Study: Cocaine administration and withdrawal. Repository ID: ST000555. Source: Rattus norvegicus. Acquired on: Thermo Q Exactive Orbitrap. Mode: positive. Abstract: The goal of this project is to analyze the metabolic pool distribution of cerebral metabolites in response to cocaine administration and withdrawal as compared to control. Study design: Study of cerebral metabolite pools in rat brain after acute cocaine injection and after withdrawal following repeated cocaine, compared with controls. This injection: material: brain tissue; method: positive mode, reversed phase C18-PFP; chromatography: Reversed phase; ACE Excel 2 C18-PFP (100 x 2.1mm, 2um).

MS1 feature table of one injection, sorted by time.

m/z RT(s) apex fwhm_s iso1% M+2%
657.8 38 3.8e4 3 - -
798.0 38 3.8e4 5 - -
965.5 38 3.8e4 4 - -
620.6 38 3.7e4 3 - -
935.6 38 3.7e4 4 - -
703.6 38 3.6e4 4 - -
671.2 38 3.6e4 3 - -
831.9 38 3.6e4 6 - -
685.1 38 3.6e4 3 - -
874.7 38 3.5e4 4 - -
451.9 38 3.5e4 4 - -
736.2 38 3.5e4 2 - -
803.5 38 3.5e4 2 - -
744.8 38 3.5e4 4 - -
795.6 38 3.4e4 4 - -
497.9 38 3.3e4 5 - -
587.0 38 3.3e4 5 - -
905.2 38 3.2e4 7 - -
692.3 38 3.1e4 8 - -
597.1 38 3.1e4 4 - -
535.3 38 3.0e4 3 - -
726.3 38 3.0e4 3 - -
609.1 38 3.0e4 2 - -
677.6 38 3.0e4 3 - -
468.1 38 2.9e4 3 - -
593.0 38 2.9e4 3 - -
781.1 38 2.8e4 3 - -
479.8 38 2.7e4 5 - -
923.6 38 2.7e4 4 - -
419.8 38 2.7e4 4 - -
828.6 38 2.7e4 7 - -
722.5 38 2.4e4 4 - -
435.9 38 2.4e4 5 - -
315.9 39 1.0e5 2 - -
871.3 39 6.5e4 3 - -
203.2 39 6.0e4 3 - -
978.8 39 5.6e4 4 82 -
974.7 39 5.6e4 2 95 -
914.5 39 5.5e4 5 83 -
999.3 39 5.2e4 2 - -
876.5 39 5.2e4 1 - -
939.0 39 5.1e4 3 91 -
776.5 39 5.1e4 3 - -
929.4 39 5.0e4 3 77 -
704.3 39 5.0e4 5 - -
814.4 39 4.9e4 5 - -
773.8 39 4.7e4 4 - -
556.1 39 4.7e4 5 - -
179.2 39 4.5e4 3 - -
733.9 39 4.4e4 3 - -
834.8 39 4.4e4 4 - -
950.3 39 4.3e4 3 72 -
674.1 39 4.3e4 3 - -
801.2 39 4.1e4 3 - -
891.7 39 4.0e4 4 - -
778.0 39 3.9e4 1 - -
276.2 39 3.9e4 5 - -
683.9 39 3.8e4 3 - -
989.8 39 3.7e4 3 - -
924.1 39 3.7e4 3 - -
970.4 39 3.6e4 3 - -
338.2 39 3.6e4 3 - -
796.9 39 3.5e4 4 - -
907.5 39 3.5e4 4 - -
471.8 39 3.4e4 3 - -
799.9 39 3.3e4 2 - -
764.7 39 3.2e4 6 - -
942.8 39 3.2e4 5 - -
830.4 39 3.1e4 5 - -
497.7 39 3.1e4 3 - -
895.3 39 3.1e4 4 - -
665.8 39 3.1e4 5 - -
602.7 39 3.0e4 3 - -
981.0 39 3.0e4 3 - -
555.2 39 3.0e4 5 - -
754.5 39 2.9e4 4 - -
886.0 39 2.9e4 4 - -
473.8 39 2.4e4 2 - -
231.0 39 9.8e4 1 - -
994.5 39 9.7e4 3 - -
337.2 39 9.1e4 2 - -
984.0 39 7.4e4 3 - -
590.9 39 6.4e4 3 - -
879.8 39 6.2e4 3 - -
555.8 39 6.2e4 3 - -
789.3 39 6.2e4 2 - -
880.8 39 5.7e4 3 - -
911.0 39 5.7e4 4 - -
971.4 39 5.6e4 3 74 -
822.5 39 5.5e4 5 - -
920.1 39 5.5e4 3 - -
863.1 39 5.4e4 3 - -
731.7 39 5.3e4 3 - -
532.9 39 5.2e4 2 - -
574.8 39 4.9e4 3 - -
201.2 39 4.8e4 6 - -
962.8 39 4.8e4 3 - -
809.9 39 4.8e4 4 55 -
848.2 39 4.7e4 3 - -
761.6 39 4.7e4 2 - -
